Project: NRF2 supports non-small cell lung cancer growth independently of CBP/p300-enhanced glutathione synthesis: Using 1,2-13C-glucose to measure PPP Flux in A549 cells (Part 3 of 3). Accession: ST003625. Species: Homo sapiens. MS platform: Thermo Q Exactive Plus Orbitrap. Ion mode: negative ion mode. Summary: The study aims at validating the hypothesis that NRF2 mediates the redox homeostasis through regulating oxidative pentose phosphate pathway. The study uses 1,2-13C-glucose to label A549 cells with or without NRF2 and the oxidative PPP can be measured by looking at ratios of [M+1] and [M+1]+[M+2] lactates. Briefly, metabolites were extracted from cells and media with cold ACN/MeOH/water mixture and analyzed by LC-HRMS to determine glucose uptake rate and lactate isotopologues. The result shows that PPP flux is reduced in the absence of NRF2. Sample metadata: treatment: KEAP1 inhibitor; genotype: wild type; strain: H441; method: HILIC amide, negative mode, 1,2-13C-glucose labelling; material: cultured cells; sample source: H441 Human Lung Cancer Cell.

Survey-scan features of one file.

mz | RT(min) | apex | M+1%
502.936 | 4.08 | 3.0e5 | -
148.062 | 4.08 | 3.0e5 | -
516.951 | 4.08 | 2.8e5 | -
404.958 | 4.09 | 6.5e5 | -
310.956 | 4.09 | 3.0e5 | -
209.066 | 4.09 | 6.6e5 | -
265.075 | 4.09 | 4.1e5 | -
141.010 | 4.09 | 3.4e5 | -
124.000 | 4.09 | 3.1e5 | -
114.935 | 4.10 | 3.8e6 | 3
112.984 | 4.10 | 3.3e6 | -
168.988 | 4.10 | 2.2e6 | -
233.007 | 4.10 | 7.0e5 | -
196.058 | 4.10 | 5.4e5 | -
134.046 | 4.10 | 2.9e6 | -
138.039 | 4.10 | 2.1e6 | -
119.034 | 4.10 | 1.7e6 | -
101.023 | 4.10 | 1.4e6 | 6
183.078 | 4.10 | 1.0e6 | -
139.050 | 4.10 | 8.0e5 | -
221.030 | 4.10 | 7.5e5 | -
180.033 | 4.10 | 6.2e5 | -
182.056 | 4.10 | 6.1e5 | -
245.043 | 4.10 | 5.2e5 | -
113.023 | 4.10 | 4.8e5 | -
130.930 | 4.10 | 3.5e5 | -
121.028 | 4.10 | 2.9e5 | -
182.043 | 4.10 | 2.7e5 | -
130.086 | 4.10 | 2.6e6 | -
263.097 | 4.10 | 2.0e6 | 12
181.071 | 4.10 | 9.6e5 | 9
242.043 | 4.10 | 5.4e5 | -
267.091 | 4.10 | 3.1e5 | -
255.196 | 4.10 | 2.8e5 | -
114.935 | 4.11 | 3.5e6 | 3
181.028 | 4.11 | 6.6e5 | -
134.046 | 4.11 | 3.2e6 | -
297.280 | 4.11 | 3.7e5 | -
281.249 | 4.11 | 3.1e5 | -
112.984 | 4.12 | 3.5e6 | -
105.018 | 4.12 | 8.5e5 | -
218.991 | 4.12 | 5.2e5 | 17
141.010 | 4.12 | 4.0e5 | -
185.118 | 4.12 | 4.0e5 | -
157.011 | 4.12 | 3.2e5 | -
171.138 | 4.12 | 3.0e5 | -
249.970 | 4.12 | 2.7e5 | -
147.946 | 4.12 | 4.8e5 | -
135.970 | 4.12 | 3.8e5 | -
117.018 | 4.12 | 3.8e5 | -
94.979 | 4.13 | 4.4e5 | -
199.133 | 4.13 | 3.6e5 | -
325.311 | 4.13 | 3.1e5 | 23
150.041 | 4.13 | 3.0e5 | -
61.017 | 4.13 | 4.1e6 | -
125.899 | 4.13 | 5.8e5 | 15
87.008 | 4.13 | 4.4e5 | -
140.985 | 4.13 | 3.6e5 | -
146.907 | 4.13 | 3.1e5 | -
138.039 | 4.14 | 4.9e6 | 4
123.901 | 4.14 | 2.0e6 | -
75.008 | 4.14 | 1.3e6 | -
61.987 | 4.14 | 6.2e5 | -
243.018 | 4.14 | 5.2e5 | -
204.020 | 4.14 | 4.9e5 | -
114.935 | 4.14 | 4.0e6 | -
168.989 | 4.14 | 3.5e6 | -
293.049 | 4.14 | 2.9e6 | 19
116.933 | 4.14 | 1.8e6 | -
212.979 | 4.14 | 1.2e6 | -
283.264 | 4.14 | 8.9e5 | -
116.927 | 4.14 | 3.8e5 | -
83.024 | 4.14 | 3.5e5 | -
337.906 | 4.14 | 3.4e5 | -
107.025 | 4.14 | 3.3e5 | -
235.981 | 4.14 | 3.1e5 | -
91.030 | 4.15 | 4.9e6 | -
155.001 | 4.15 | 1.7e6 | -
255.233 | 4.15 | 1.1e6 | -
220.007 | 4.15 | 1.1e6 | 10
305.023 | 4.15 | 7.3e5 | -
125.899 | 4.15 | 5.4e5 | -
247.044 | 4.15 | 4.5e5 | 20
227.201 | 4.15 | 4.4e5 | -
199.170 | 4.15 | 4.0e5 | -
296.059 | 4.15 | 3.6e5 | -
518.102 | 4.15 | 3.5e5 | -
154.993 | 4.15 | 3.3e5 | -
165.022 | 4.15 | 3.3e5 | -
102.055 | 4.15 | 1.3e6 | 5
196.994 | 4.15 | 4.6e5 | -
205.024 | 4.15 | 4.5e5 | -
249.050 | 4.15 | 3.6e5 | -
211.001 | 4.15 | 3.5e5 | -
82.953 | 4.15 | 3.4e5 | -
140.963 | 4.15 | 3.3e5 | -
213.008 | 4.15 | 2.8e5 | -
203.017 | 4.16 | 3.3e6 | -
75.008 | 4.16 | 1.2e6 | 12
172.957 | 4.16 | 7.2e5 | -
149.044 | 4.16 | 7.0e5 | -
117.018 | 4.16 | 4.9e5 | -
291.008 | 4.16 | 4.8e5 | -
141.010 | 4.16 | 4.1e5 | -
309.023 | 4.16 | 1.2e6 | 25
119.034 | 4.16 | 7.7e5 | -
157.086 | 4.16 | 5.2e5 | -
212.004 | 4.16 | 4.6e5 | -
311.296 | 4.16 | 3.2e5 | -
150.048 | 4.16 | 3.0e5 | -
217.033 | 4.17 | 3.1e6 | 14
209.004 | 4.17 | 8.7e5 | 8
215.014 | 4.17 | 4.3e5 | -
171.027 | 4.17 | 3.6e5 | -
185.154 | 4.17 | 3.5e5 | -
61.017 | 4.17 | 4.1e6 | -
91.030 | 4.17 | 4.1e6 | -
167.020 | 4.17 | 2.1e6 | 6
211.082 | 4.17 | 4.9e5 | -
388.985 | 4.17 | 3.5e5 | -
184.058 | 4.17 | 2.9e5 | -
197.093 | 4.17 | 2.7e5 | -
320.997 | 4.17 | 1.8e6 | 11
306.981 | 4.17 | 9.1e5 | 9
404.959 | 4.17 | 7.0e5 | -
141.011 | 4.17 | 4.8e5 | -
403.000 | 4.17 | 4.3e5 | -
201.124 | 4.17 | 2.9e5 | -
418.974 | 4.18 | 1.1e6 | 15
233.007 | 4.18 | 1.0e6 | 16
516.951 | 4.18 | 4.8e5 | -
502.936 | 4.18 | 3.7e5 | -
308.940 | 4.18 | 5.1e5 | -
238.994 | 4.19 | 3.6e6 | 7
614.929 | 4.19 | 3.0e5 | -
212.033 | 4.19 | 2.7e5 | -
434.948 | 4.19 | 4.0e6 | 10
548.899 | 4.19 | 2.6e6 | 13
322.955 | 4.19 | 2.4e6 | 8
420.933 | 4.19 | 2.2e6 | 12
532.925 | 4.19 | 1.6e6 | 15
324.914 | 4.19 | 1.6e6 | 11
534.884 | 4.19 | 1.5e6 | 16
224.978 | 4.19 | 1.3e6 | -
422.891 | 4.19 | 1.1e6 | -
518.910 | 4.19 | 1.0e6 | -
632.861 | 4.19 | 6.7e5 | -
139.975 | 4.19 | 6.5e5 | -
406.917 | 4.19 | 5.2e5 | -
226.936 | 4.19 | 4.7e5 | -
241.217 | 4.19 | 4.1e5 | -
504.894 | 4.19 | 3.0e5 | -
634.860 | 4.19 | 2.8e5 | -
436.907 | 4.20 | 3.9e6 | 12
240.952 | 4.20 | 2.6e6 | 7
646.877 | 4.20 | 9.1e5 | 11
630.903 | 4.20 | 7.4e5 | 15
269.249 | 4.20 | 5.3e5 | -
520.868 | 4.20 | 5.1e5 | -
616.887 | 4.20 | 5.0e5 | -
171.102 | 4.20 | 4.7e5 | -
424.889 | 4.20 | 3.3e5 | -
520.907 | 4.20 | 3.2e5 | -
186.017 | 4.20 | 3.0e5 | -
356.941 | 4.20 | 2.9e5 | -
454.919 | 4.20 | 2.7e5 | -
329.005 | 4.20 | 3.9e5 | -
132.945 | 4.20 | 3.8e5 | -
187.001 | 4.20 | 2.9e5 | -
538.974 | 4.20 | 2.8e5 | -
65.013 | 4.21 | 2.2e6 | -
249.056 | 4.21 | 1.6e6 | 9
343.020 | 4.21 | 1.5e6 | 8
440.997 | 4.21 | 8.0e5 | 13
327.046 | 4.21 | 3.6e5 | -
229.048 | 4.21 | 3.2e5 | -
310.956 | 4.21 | 2.7e5 | -
61.017 | 4.22 | 4.2e6 | -
385.970 | 4.22 | 6.5e5 | -
401.944 | 4.22 | 4.8e5 | -
191.973 | 4.23 | 3.4e6 | -
287.993 | 4.23 | 4.6e5 | -
303.967 | 4.23 | 4.3e5 | -
64.969 | 4.23 | 3.2e6 | -
73.028 | 4.23 | 5.0e5 | -
336.991 | 4.23 | 3.8e5 | -
282.006 | 4.23 | 3.3e6 | 12
134.046 | 4.23 | 2.0e6 | 7
109.011 | 4.23 | 7.9e5 | -
115.039 | 4.23 | 7.1e5 | -
210.938 | 4.23 | 5.3e5 | -
401.964 | 4.23 | 4.4e5 | -
109.008 | 4.23 | 4.1e5 | -
236.000 | 4.23 | 4.0e5 | -
266.988 | 4.23 | 3.4e5 | -
116.062 | 4.23 | 3.3e5 | -
359.955 | 4.23 | 3.0e5 | -
124.006 | 4.24 | 3.5e6 | -
168.989 | 4.24 | 3.0e6 | 4
114.935 | 4.24 | 2.3e6 | -
